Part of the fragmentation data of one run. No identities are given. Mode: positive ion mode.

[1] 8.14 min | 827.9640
[mz:84.0492 ab:45; mz:102.0583 ab:53; mz:136.0829 ab:63; mz:238.1701 ab:100; mz:399.1993 ab:29; mz:567.3054 ab:37; mz:623.2912 ab:29; mz:633.7833 ab:29; mz:691.8616 ab:32; mz:827.9622 ab:77]

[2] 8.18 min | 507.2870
[mz:79.0557 ab:5; mz:130.0732 ab:10; mz:189.0052 ab:18; mz:226.2565 ab:5; mz:254.1170 ab:5; mz:281.1090 ab:6; mz:354.0566 ab:8; mz:359.1892 ab:14; mz:427.8076 ab:6; mz:507.2818 ab:100]

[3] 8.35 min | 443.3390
[mz:105.0715 ab:63; mz:107.0840 ab:92; mz:135.1177 ab:65; mz:159.1219 ab:62; mz:161.0776 ab:70; mz:168.0956 ab:82; mz:181.1086 ab:80; mz:185.1025 ab:100; mz:209.1436 ab:61; mz:243.1206 ab:71]

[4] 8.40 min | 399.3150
[mz:72.0821 ab:7; mz:79.0610 ab:13; mz:153.0585 ab:10; mz:159.9718 ab:8; mz:202.1224 ab:6; mz:217.9247 ab:9; mz:327.0835 ab:8; mz:353.2404 ab:6; mz:372.2430 ab:14; mz:399.3151 ab:100]

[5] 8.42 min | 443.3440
[mz:93.0719 ab:5; mz:105.0737 ab:7; mz:143.0881 ab:5; mz:155.0927 ab:6; mz:169.1031 ab:7; mz:171.1175 ab:4; mz:185.1390 ab:6; mz:196.1242 ab:3; mz:261.1367 ab:15; mz:443.3465 ab:100]

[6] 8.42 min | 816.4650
[mz:70.0704 ab:17; mz:86.1007 ab:17; mz:115.0905 ab:30; mz:136.0809 ab:49; mz:224.1496 ab:100; mz:226.1239 ab:38; mz:251.1623 ab:21; mz:252.1453 ab:56; mz:253.1503 ab:14; mz:269.1728 ab:56]

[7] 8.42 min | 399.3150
[mz:72.0500 ab:25; mz:80.0574 ab:26; mz:105.0699 ab:29; mz:151.0340 ab:50; mz:167.1014 ab:33; mz:168.0925 ab:33; mz:213.1635 ab:100; mz:345.1904 ab:28; mz:355.1358 ab:29; mz:395.2460 ab:32]

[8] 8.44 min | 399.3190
[mz:88.0287 ab:6; mz:97.1049 ab:14; mz:129.0783 ab:14; mz:192.8602 ab:6; mz:237.1633 ab:5; mz:241.9333 ab:6; mz:321.8680 ab:6; mz:336.8772 ab:6; mz:344.2590 ab:6; mz:399.3206 ab:100]

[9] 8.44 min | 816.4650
[mz:70.0695 ab:28; mz:84.0483 ab:28; mz:86.0995 ab:25; mz:115.0921 ab:29; mz:136.0794 ab:37; mz:224.1515 ab:100; mz:225.1536 ab:26; mz:226.1254 ab:66; mz:252.1436 ab:81; mz:269.1694 ab:49]

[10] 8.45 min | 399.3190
[mz:94.0763 ab:27; mz:95.0929 ab:7; mz:105.0819 ab:4; mz:136.0322 ab:10; mz:170.0621 ab:4; mz:194.1258 ab:4; mz:209.0739 ab:5; mz:211.1290 ab:4; mz:223.1297 ab:6; mz:399.3170 ab:100]

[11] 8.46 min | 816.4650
[mz:70.0686 ab:37; mz:102.0611 ab:19; mz:115.0917 ab:30; mz:136.0780 ab:67; mz:223.9455 ab:19; mz:224.1504 ab:100; mz:225.1525 ab:19; mz:226.1256 ab:49; mz:252.1446 ab:81; mz:269.1680 ab:56]

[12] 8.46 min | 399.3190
[mz:108.0814 ab:17; mz:109.1078 ab:3; mz:124.1014 ab:3; mz:125.0056 ab:4; mz:163.0937 ab:3; mz:163.1277 ab:3; mz:200.1517 ab:4; mz:314.2752 ab:5; mz:336.2819 ab:4; mz:399.3165 ab:100]

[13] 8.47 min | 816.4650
[mz:86.1026 ab:24; mz:115.0921 ab:25; mz:136.0810 ab:69; mz:224.1518 ab:100; mz:226.1252 ab:55; mz:249.1707 ab:13; mz:252.1475 ab:53; mz:269.1709 ab:33; mz:344.1748 ab:14; mz:380.2073 ab:14]

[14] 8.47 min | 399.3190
[mz:101.0666 ab:4; mz:107.0903 ab:4; mz:109.0754 ab:4; mz:148.0346 ab:10; mz:177.1685 ab:4; mz:192.0971 ab:4; mz:195.1080 ab:11; mz:241.9299 ab:7; mz:247.0970 ab:5; mz:399.3195 ab:100]

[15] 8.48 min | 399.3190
[mz:108.0499 ab:3; mz:122.0302 ab:4; mz:131.0484 ab:3; mz:193.1733 ab:3; mz:202.0914 ab:3; mz:216.9418 ab:3; mz:236.1202 ab:4; mz:308.2612 ab:3; mz:310.1925 ab:3; mz:399.3210 ab:100]

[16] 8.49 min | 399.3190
[mz:89.0876 ab:3; mz:117.0791 ab:5; mz:119.0851 ab:4; mz:142.0630 ab:4; mz:184.0793 ab:3; mz:218.8329 ab:4; mz:241.9449 ab:4; mz:310.3442 ab:3; mz:384.1666 ab:3; mz:399.3159 ab:100]

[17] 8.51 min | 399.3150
[mz:97.1048 ab:4; mz:160.1190 ab:15; mz:189.0653 ab:4; mz:197.1388 ab:9; mz:206.1453 ab:5; mz:217.1019 ab:12; mz:259.0762 ab:10; mz:287.8552 ab:4; mz:342.8343 ab:4; mz:399.3183 ab:100]

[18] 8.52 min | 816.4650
[mz:70.0682 ab:43; mz:115.0887 ab:52; mz:136.0818 ab:77; mz:224.1490 ab:100; mz:225.1528 ab:42; mz:226.1232 ab:40; mz:252.1449 ab:95; mz:269.1725 ab:47; mz:523.2669 ab:31; mz:569.7853 ab:47]

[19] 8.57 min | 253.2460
[mz:79.0038 ab:6; mz:85.0872 ab:6; mz:91.0530 ab:12; mz:98.0664 ab:100; mz:127.9464 ab:6; mz:164.1136 ab:8; mz:198.1094 ab:9; mz:201.0696 ab:8; mz:218.9284 ab:17; mz:253.2421 ab:7]

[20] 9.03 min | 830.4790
[mz:102.0576 ab:22; mz:115.0908 ab:45; mz:136.0815 ab:58; mz:224.1513 ab:100; mz:225.1509 ab:18; mz:226.1259 ab:58; mz:249.1669 ab:22; mz:251.1636 ab:22; mz:252.1455 ab:90; mz:269.1732 ab:53]

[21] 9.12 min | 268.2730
[mz:86.0996 ab:100; mz:87.1023 ab:7; mz:124.0988 ab:5; mz:126.0921 ab:18; mz:140.1160 ab:4; mz:140.9668 ab:4; mz:142.1309 ab:5; mz:210.0121 ab:5; mz:224.2703 ab:5; mz:268.2726 ab:69]

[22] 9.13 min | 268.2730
[mz:69.0740 ab:3; mz:84.0836 ab:6; mz:86.1000 ab:71; mz:87.1047 ab:3; mz:95.0904 ab:3; mz:109.1048 ab:2; mz:112.0780 ab:3; mz:156.1429 ab:3; mz:268.2721 ab:100]

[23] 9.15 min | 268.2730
[mz:69.0741 ab:3; mz:84.0848 ab:5; mz:86.1007 ab:79; mz:87.1048 ab:6; mz:142.1290 ab:5; mz:156.1416 ab:3; mz:170.1549 ab:6; mz:268.2722 ab:100]

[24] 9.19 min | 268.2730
[mz:84.0817 ab:3; mz:86.1003 ab:83; mz:87.1010 ab:3; mz:112.0790 ab:4; mz:140.1113 ab:7; mz:142.1281 ab:7; mz:156.1432 ab:3; mz:268.2720 ab:100]

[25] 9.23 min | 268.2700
[mz:73.0633 ab:6; mz:84.0855 ab:12; mz:86.1000 ab:91; mz:102.0928 ab:4; mz:129.0808 ab:5; mz:140.1168 ab:5; mz:142.1287 ab:26; mz:154.1306 ab:8; mz:169.1468 ab:4; mz:268.2705 ab:100]

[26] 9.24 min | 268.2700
[mz:86.1012 ab:93; mz:87.0988 ab:6; mz:100.0805 ab:6; mz:135.0911 ab:23; mz:138.9573 ab:8; mz:140.1111 ab:6; mz:144.0568 ab:12; mz:156.1480 ab:10; mz:168.0736 ab:7; mz:268.2685 ab:100]

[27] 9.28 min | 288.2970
[mz:88.0836 ab:19; mz:102.0949 ab:32; mz:106.0894 ab:100; mz:107.0881 ab:8; mz:109.1089 ab:7; mz:126.0974 ab:8; mz:133.0652 ab:10; mz:146.0671 ab:7; mz:171.0993 ab:7; mz:288.3003 ab:29]

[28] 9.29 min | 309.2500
[mz:91.0572 ab:25; mz:95.0914 ab:15; mz:105.0761 ab:30; mz:109.0707 ab:20; mz:135.0518 ab:59; mz:146.0759 ab:34; mz:161.1022 ab:100; mz:162.0996 ab:29; mz:165.1348 ab:13; mz:209.8782 ab:37]

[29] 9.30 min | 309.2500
[mz:79.0574 ab:32; mz:81.0739 ab:50; mz:91.0588 ab:36; mz:97.0712 ab:22; mz:105.0738 ab:27; mz:135.0495 ab:72; mz:146.0780 ab:24; mz:161.1021 ab:100; mz:165.1310 ab:54; mz:209.8815 ab:57]

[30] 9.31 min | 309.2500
[mz:91.0568 ab:23; mz:93.0736 ab:14; mz:95.0888 ab:17; mz:105.0757 ab:20; mz:107.0888 ab:15; mz:118.0820 ab:16; mz:135.0489 ab:35; mz:161.0852 ab:28; mz:161.1019 ab:100; mz:209.8791 ab:35]
